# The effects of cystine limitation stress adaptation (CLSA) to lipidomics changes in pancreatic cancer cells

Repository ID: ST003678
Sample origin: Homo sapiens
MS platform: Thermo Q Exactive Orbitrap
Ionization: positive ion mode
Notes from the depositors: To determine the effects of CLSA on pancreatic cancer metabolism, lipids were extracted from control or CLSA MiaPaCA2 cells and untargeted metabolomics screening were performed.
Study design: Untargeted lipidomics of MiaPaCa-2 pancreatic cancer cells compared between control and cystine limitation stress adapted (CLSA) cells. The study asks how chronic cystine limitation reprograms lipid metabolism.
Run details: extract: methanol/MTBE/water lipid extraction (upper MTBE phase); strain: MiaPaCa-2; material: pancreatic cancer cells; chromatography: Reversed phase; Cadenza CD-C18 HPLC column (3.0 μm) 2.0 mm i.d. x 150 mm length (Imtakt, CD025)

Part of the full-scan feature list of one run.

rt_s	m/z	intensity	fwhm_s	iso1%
700	187.097	4.6e5	23	-
700	332.280	4.0e5	52	-
700	170.190	3.7e5	16	-
703	408.296	9.3e5	31	-
703	425.447	5.9e5	16	-
703	450.234	4.7e5	42	-
703	458.275	4.4e5	59	-
703	507.336	3.5e5	31	-
703	580.369	3.4e5	17	-
703	462.342	3.4e5	13	-
705	350.254	2.4e6	136	23
705	338.342	1.8e6	14	-
705	439.462	9.4e5	19	-
705	290.233	5.4e5	81	-
705	320.243	4.8e5	31	-
705	486.343	4.1e5	29	-
705	401.273	4.1e5	54	-
705	164.143	4.1e5	32	-
705	393.291	4.0e5	26	-
707	338.284	3.6e6	12	29
707	376.233	3.2e6	322	-
707	320.207	2.0e6	317	26
707	304.212	1.9e6	317	-
707	476.286	1.2e6	227	-
707	464.286	9.9e5	255	-
707	518.333	9.6e5	262	-
707	432.259	8.9e5	317	-
707	490.301	8.2e5	261	-
707	388.233	7.3e5	264	-
707	452.286	7.2e5	36	-
707	434.312	7.0e5	34	-
707	380.264	6.7e5	247	-
707	550.359	6.6e5	75	-
707	421.263	5.9e5	66	-
707	459.220	5.0e5	12	-
707	479.305	4.9e5	34	-
707	383.168	4.6e5	27	-
707	308.170	4.4e5	67	-
707	385.183	3.9e5	26	-
707	392.373	3.8e5	10	-
707	622.379	3.6e5	49	-
707	446.239	3.5e5	18	-
710	450.270	1.3e6	85	31
710	418.244	1.0e6	68	-
710	316.175	9.3e5	212	-
710	434.239	8.5e5	90	-
710	376.197	7.9e5	38	-
710	482.260	7.5e5	19	-
710	360.202	7.5e5	106	-
710	522.291	7.1e5	16	-
710	320.170	7.0e5	66	-
710	283.115	6.8e5	21	-
710	506.296	6.8e5	46	-
710	566.353	6.8e5	34	-
710	350.181	6.7e5	37	-
710	402.357	6.3e5	12	-
710	269.099	5.9e5	42	-
710	438.233	5.7e5	40	-
710	457.205	5.5e5	16	-
710	394.207	5.4e5	20	-
710	338.181	5.4e5	51	-
710	422.311	4.8e5	36	-
710	255.123	4.8e5	27	-
710	437.258	4.8e5	44	-
710	231.123	4.8e5	49	-
710	441.210	4.4e5	26	-
710	406.207	4.2e5	52	-
710	305.179	4.1e5	47	-
710	524.307	3.9e5	31	-
710	423.278	3.8e5	47	-
713	397.272	4.9e6	11	24
713	278.160	3.1e6	24	-
713	336.202	2.7e6	42	-
713	341.305	2.7e6	11	-
713	781.632	2.1e6	11	-
713	452.249	2.0e6	21	31
713	380.228	2.0e6	73	-
713	408.223	1.9e6	66	-
713	460.436	1.7e6	16	24
713	466.264	1.2e6	16	-
713	364.196	1.1e6	30	-
713	405.300	9.6e5	12	-
713	526.286	9.5e5	12	-
713	390.212	9.2e5	30	-
713	352.197	8.9e5	30	-
713	492.281	7.8e5	45	-
713	410.239	7.7e5	44	-
713	393.231	7.5e5	24	-
713	448.255	7.4e5	46	-
713	332.170	7.3e5	52	-
713	280.175	7.1e5	96	-
713	422.238	6.7e5	29	-
713	464.249	6.6e5	27	-
713	396.223	6.6e5	36	-
713	510.291	6.5e5	25	-
713	454.265	5.8e5	28	-
713	480.281	5.7e5	44	-
713	324.202	5.7e5	31	-
713	420.223	5.6e5	28	-
713	566.317	5.4e5	17	-
713	294.155	5.1e5	19	-
713	353.157	4.9e5	11	-
713	294.192	4.8e5	39	-
716	298.311	1.9e6	11	-
716	426.431	1.2e6	11	-
716	413.178	1.0e6	18	-
716	394.244	9.8e5	219	-
716	363.221	8.9e5	122	-
716	217.107	8.1e5	94	-
716	462.270	7.7e5	61	-
716	323.190	7.5e5	29	-
716	339.141	7.5e5	19	-
716	397.183	6.2e5	18	-
716	369.152	5.8e5	16	-
716	550.322	5.6e5	112	-
716	471.220	5.5e5	18	-
716	338.217	5.5e5	8	-
716	346.186	5.4e5	34	-
716	487.215	5.3e5	21	-
716	568.333	4.7e5	24	-
716	490.265	4.3e5	21	-
716	291.163	4.0e5	82	-
716	262.129	4.0e5	29	-
716	606.349	3.9e5	27	-
716	590.354	3.8e5	91	-
718	322.222	1.2e6	312	-
718	306.228	6.9e5	13	-
718	218.139	6.2e5	81	-
718	295.115	4.8e5	27	-
718	502.301	4.1e5	42	-
718	401.178	4.1e5	19	-
718	300.253	3.7e5	27	-
721	562.359	5.9e5	30	-
721	421.299	5.8e5	153	-
724	408.259	8.4e5	95	-
724	532.348	7.4e5	113	-
724	534.364	7.1e5	92	-
724	428.301	4.7e5	36	-
724	318.155	3.7e5	35	-
724	496.312	3.6e5	58	-
726	318.227	1.9e6	138	-
726	520.348	1.7e6	317	-
726	416.301	1.1e6	276	-
726	480.317	8.9e5	241	-
726	344.279	5.1e5	14	-
726	422.326	3.7e5	49	-
726	372.311	3.6e5	36	-
728	462.306	5.1e6	322	28
728	402.285	3.4e6	319	25
728	446.311	3.4e6	322	-
728	390.285	3.4e6	322	-
728	360.238	2.9e6	319	-
728	434.275	2.9e6	317	-
728	376.269	2.4e6	141	-
728	338.342	2.1e6	20	-
728	334.222	1.8e6	317	22
728	464.323	1.6e6	139	31
728	436.291	1.3e6	138	-
728	246.170	1.2e6	325	-
728	336.238	1.1e6	100	-
728	439.462	1.0e6	14	17
728	490.338	9.6e5	279	-
728	604.400	9.5e5	9	-
728	372.238	9.2e5	310	-
728	328.248	7.9e5	139	-
728	344.207	7.2e5	88	-
728	659.481	7.1e5	9	-
728	334.259	6.5e5	68	-
728	349.241	6.2e5	90	-
728	546.364	5.3e5	20	-
728	425.447	4.9e5	9	-
728	646.447	4.9e5	9	-
728	606.385	4.4e5	54	-
728	184.206	4.0e5	41	-
728	444.259	3.8e5	22	-
728	474.270	3.6e5	23	-
728	326.233	3.4e5	23	-
730	406.280	4.9e6	319	-
730	404.264	4.1e6	319	24
730	388.269	3.0e6	100	-
730	378.248	2.7e6	319	-
730	346.222	2.4e6	320	-
730	346.259	2.3e6	139	-
730	332.243	2.3e6	317	-
730	330.227	2.1e6	141	-
730	492.317	2.1e6	261	37
730	476.322	2.0e6	139	32
730	400.269	1.3e6	139	-
730	374.217	8.7e5	259	-
730	272.186	8.0e5	124	-
730	377.237	7.4e5	93	-
730	502.338	7.3e5	97	-
730	474.343	5.7e5	23	-
730	594.385	5.5e5	25	-
730	478.338	5.4e5	133	-
730	255.159	5.3e5	84	-
730	532.312	4.8e5	19	-
730	505.357	4.1e5	22	-
730	194.118	3.9e5	22	-
730	195.138	3.7e5	135	-
730	305.215	3.4e5	49	-
733	348.274	8.1e5	120	-
733	272.222	7.2e5	97	-
733	414.285	6.9e5	97	-
733	230.139	4.6e5	20	-
733	479.305	4.3e5	31	-
736	460.327	1.2e6	315	-
736	506.333	1.2e6	310	-
736	416.264	1.1e6	317	-
736	308.207	1.0e6	291	-
736	488.322	7.9e5	136	-
736	516.317	4.0e5	33	-
736	380.279	3.9e5	38	-
736	524.307	3.5e5	21	-
738	370.259	7.7e5	317	-
738	546.328	3.5e5	39	-
738	303.236	3.4e5	19	-
741	593.442	1.0e6	10	-
741	215.128	9.2e5	231	-
741	400.233	3.8e5	22	-
741	608.364	3.5e5	22	-
741	362.290	3.4e5	73	-
743	571.429	1.1e6	11	-
743	578.390	5.2e5	57	-
743	199.181	4.2e5	26	-
743	522.364	3.5e5	42	-
745	369.306	8.6e5	11	-
745	737.604	6.0e5	9	-
745	564.338	4.3e5	58	-
747	449.294	8.3e5	78	-
747	438.270	6.4e5	19	-
747	520.312	5.6e5	100	-
747	767.407	5.1e5	13	-
747	170.089	3.7e5	16	-
747	524.343	3.4e5	25	-
747	387.257	3.4e5	72	-
750	549.416	1.4e6	7	36
750	384.274	6.0e5	97	-
750	178.159	4.8e5	56	-
750	273.170	3.9e5	63	-
750	152.107	3.8e5	88	-
752	403.357	1.4e6	12	-
752	504.478	1.4e6	12	-
752	188.128	8.5e5	141	-
752	316.285	4.2e5	20	-
752	234.170	3.8e5	18	-
754	536.408	2.2e6	14	28
754	300.181	6.4e5	64	-
754	289.165	6.0e5	224	-
754	347.262	5.1e5	76	-
754	210.170	3.6e5	36	-
757	289.220	4.2e5	49	-
757	574.359	3.9e5	14	-
757	472.327	3.9e5	13	-
757	179.107	3.7e5	55	-
757	337.205	3.6e5	48	-
759	505.390	1.1e6	9	51
759	260.186	1.1e6	100	-
759	294.191	3.7e5	16	-
761	348.238	2.9e6	319	-
761	186.113	4.5e5	31	-
761	270.206	4.5e5	33	-
761	317.215	3.9e5	45	-
761	560.379	3.8e5	83	-
761	423.278	3.8e5	36	-
761	496.312	3.5e5	13	-
764	483.377	7.6e5	10	-
766	328.212	6.8e5	247	-
766	477.369	5.3e5	22	-
767	358.222	9.2e5	139	-
767	375.257	7.7e5	94	-
767	314.196	6.2e5	273	-
767	486.343	5.1e5	29	-
767	444.332	4.4e5	65	-
767	314.269	4.2e5	65	-
767	306.155	4.1e5	33	-
767	197.117	3.8e5	17	-
769	506.421	4.0e6	27	37
769	478.389	3.7e6	29	33
769	288.217	2.3e6	100	-
769	356.243	1.2e6	317	-
769	446.275	1.1e6	252	-
769	389.273	8.7e5	94	-
769	386.290	8.2e5	314	-
769	461.363	7.3e5	8	-
769	441.297	4.9e5	19	-
769	516.353	4.7e5	15	-
769	188.228	4.3e5	29	-
769	494.411	3.9e5	15	-
769	340.248	3.6e5	48	-
771	326.342	1.5e6	11	-
771	274.201	1.4e6	97	-
771	316.248	1.2e6	97	-
771	427.462	8.8e5	9	-
771	904.693	5.5e5	8	-
771	442.280	4.6e5	44	-
771	365.237	4.5e5	28	-
771	373.278	3.6e5	32	-
774	390.248	2.8e6	317	-
774	366.249	7.5e5	176	-
774	302.160	6.3e5	64	-
774	472.291	4.5e5	25	-
774	375.294	3.7e5	48	-
774	243.123	3.5e5	42	-
774	488.285	3.4e5	64	-
776	235.169	4.4e5	33	-
779	330.264	8.6e5	139	-
779	488.358	4.4e5	40	-
779	248.185	3.7e5	26	-
782	407.283	1.2e6	138	-
782	276.217	9.8e5	128	-
782	388.342	7.3e5	17	-
782	576.374	7.1e5	70	-
782	416.373	5.5e5	17	-
782	472.436	4.7e5	17	-
782	223.217	4.3e5	25	-
782	458.420	4.1e5	25	-
784	552.338	6.1e5	25	-
784	330.191	6.0e5	106	-
784	538.323	5.0e5	10	-
784	466.301	4.8e5	87	-
784	500.467	4.3e5	37	-
784	223.096	3.9e5	25	-
784	226.228	3.5e5	20	-
784	522.364	3.5e5	15	-
784	474.270	3.4e5	35	-
786	772.614	1.1e6	10	-
786	347.226	5.1e5	115	-
786	536.307	3.7e5	32	-
786	197.117	3.6e5	24	-
789	418.368	2.2e6	10	-
789	502.462	1.2e6	10	-
789	276.144	6.2e5	181	-
792	378.300	4.9e5	20	-
792	193.143	3.5e5	42	-
794	521.352	5.2e5	44	-
794	155.107	5.0e5	27	-
794	258.134	5.0e5	40	-
794	258.206	4.4e5	23	-
794	507.336	3.4e5	64	-
797	371.400	4.6e6	9	-
797	385.415	3.7e6	9	28
797	748.548	1.7e6	12	42
797	370.379	1.3e6	9	-
797	764.544	1.1e6	7	-
797	444.296	9.5e5	218	-
797	790.559	6.9e5	43	-
797	438.233	4.3e5	51	-
801	684.562	1.2e6	9	-
801	164.143	5.5e5	9	-
803	368.425	4.3e6	17	30
803	386.254	1.2e6	317	-
806	342.227	9.5e5	282	-
806	230.175	7.1e5	251	-
806	202.180	5.6e5	47	-
806	450.233	4.5e5	33	-
806	358.295	4.4e5	15	-
806	316.285	3.8e5	29	-
806	262.128	3.5e5	81	-
809	494.296	1.1e6	317	-
809	510.291	5.4e5	60	-
809	410.239	5.0e5	27	-
809	746.533	4.8e5	17	-
809	508.275	4.6e5	29	-
809	416.228	3.4e5	112	-
812	669.334	2.2e6	9	-
812	213.232	1.2e6	244	-
812	375.212	9.9e5	17	-
812	433.254	7.5e5	17	-
812	227.248	7.1e5	69	-
812	323.189	6.5e5	51	-
812	457.205	6.1e5	15	-
812	401.178	5.5e5	12	-
812	269.099	5.4e5	20	-
812	478.265	4.9e5	19	-
812	283.115	4.9e5	27	-
812	327.141	4.9e5	24	-
812	239.128	4.9e5	29	-
812	429.152	4.5e5	14	-
812	294.155	4.1e5	29	-
812	455.313	3.6e5	17	-
812	362.181	3.5e5	53	-
812	414.321	3.4e5	37	-
815	433.331	4.4e6	17	29
815	413.178	1.3e6	12	-
815	339.141	1.1e6	15	-
815	397.183	1.1e6	12	-
815	230.211	1.0e6	118	-
815	292.175	9.4e5	173	-
815	404.228	8.1e5	22	-
815	383.167	7.9e5	17	-
815	216.196	7.9e5	268	-
815	385.183	7.8e5	12	-
815	341.157	7.8e5	17	-
815	415.194	7.8e5	12	-
815	295.115	7.6e5	12	-
815	331.186	7.2e5	19	-
815	466.265	7.0e5	41	-
815	390.212	6.8e5	57	-
815	531.241	5.9e5	12	-
